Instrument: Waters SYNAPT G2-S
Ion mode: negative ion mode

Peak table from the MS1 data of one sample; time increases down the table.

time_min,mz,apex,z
6.72,456.165,1.7e3,-
6.72,539.246,1.3e3,1
6.72,313.118,1.2e3,-
6.72,333.152,1.1e3,-
6.72,241.143,9.2e2,-
6.72,276.125,8.2e2,-
6.72,299.183,6.1e2,-
6.72,283.155,6.1e2,-
6.74,425.179,3.7e3,1
6.74,199.134,1.9e3,-
6.74,219.105,1.8e3,-
6.74,356.152,1.7e3,-
6.74,294.170,1.6e3,-
6.74,209.118,1.2e3,-
6.74,276.128,1.1e3,-
6.74,278.139,1.0e3,-
6.74,282.171,9.7e2,-
6.74,297.039,7.9e2,-
6.74,443.225,7.4e2,-
6.74,291.035,6.7e2,-
6.74,313.074,4.5e2,-
6.76,298.165,1.5e3,-
6.76,366.195,1.3e3,-
6.76,361.138,1.0e3,-
6.76,257.175,8.7e2,-
6.76,390.192,7.0e2,-
6.76,257.138,6.9e2,-
6.76,399.161,5.3e2,-
6.76,529.262,5.2e2,-
6.78,403.231,6.8e3,1
6.78,268.154,4.6e3,-
6.78,345.154,3.0e3,-
6.78,289.020,2.4e3,-
6.78,621.321,2.0e3,-
6.78,363.215,1.5e3,-
6.78,388.177,9.1e2,-
6.78,231.032,9.0e2,-
6.78,248.129,7.7e2,-
6.78,251.095,6.5e2,-
6.78,239.129,6.0e2,-
6.78,343.084,5.7e2,-
6.80,212.129,4.8e3,-
6.80,599.338,4.5e3,-
6.80,363.146,3.5e3,-
6.80,402.154,2.4e3,-
6.80,157.087,2.2e3,-
6.80,509.273,2.1e3,-
6.80,377.173,1.6e3,-
6.80,409.184,1.3e3,-
6.80,275.128,1.3e3,-
6.80,391.173,1.1e3,-
6.80,313.164,9.5e2,-
6.80,497.234,8.7e2,-
6.80,371.205,8.4e2,-
6.80,514.070,6.6e2,-
6.80,526.281,6.1e2,-
6.82,270.170,1.4e3,-
6.82,215.129,1.4e3,-
6.82,314.103,1.4e3,-
6.82,208.098,1.0e3,-
6.82,268.037,9.7e2,-
6.82,400.143,6.4e2,-
6.82,351.052,6.3e2,-
6.82,925.474,4.6e2,-
6.84,255.159,5.8e3,-
6.84,328.121,5.3e3,1
6.84,283.060,4.9e3,1
6.84,294.110,4.5e3,-
6.84,330.136,3.6e3,-
6.84,347.163,2.5e3,-
6.84,454.151,2.3e3,1
6.84,296.185,2.1e3,-
6.84,162.023,1.9e3,-
6.84,287.999,1.5e3,-
6.84,281.044,1.2e3,-
6.84,361.129,1.1e3,-
6.84,367.174,1.0e3,-
6.84,588.206,9.4e2,-
6.84,323.151,8.9e2,-
6.84,359.184,6.3e2,-
6.84,307.191,5.7e2,-
6.84,207.994,5.2e2,-
6.86,327.216,5.5e3,-
6.86,427.067,4.0e3,1
6.86,439.194,3.9e3,-
6.86,417.210,2.6e3,-
6.86,388.123,1.7e3,-
6.86,395.136,1.5e3,-
6.86,361.000,1.1e3,-
6.86,526.033,1.0e3,-
6.86,263.130,9.0e2,-
6.86,397.058,8.5e2,-
6.86,547.012,5.8e2,-
6.86,195.069,4.5e2,-
6.86,183.000,4.3e2,-
6.87,242.139,6.5e3,-
6.87,399.200,5.7e3,-
6.87,229.144,3.6e3,-
6.87,349.164,2.9e3,1
6.87,551.244,2.6e3,-
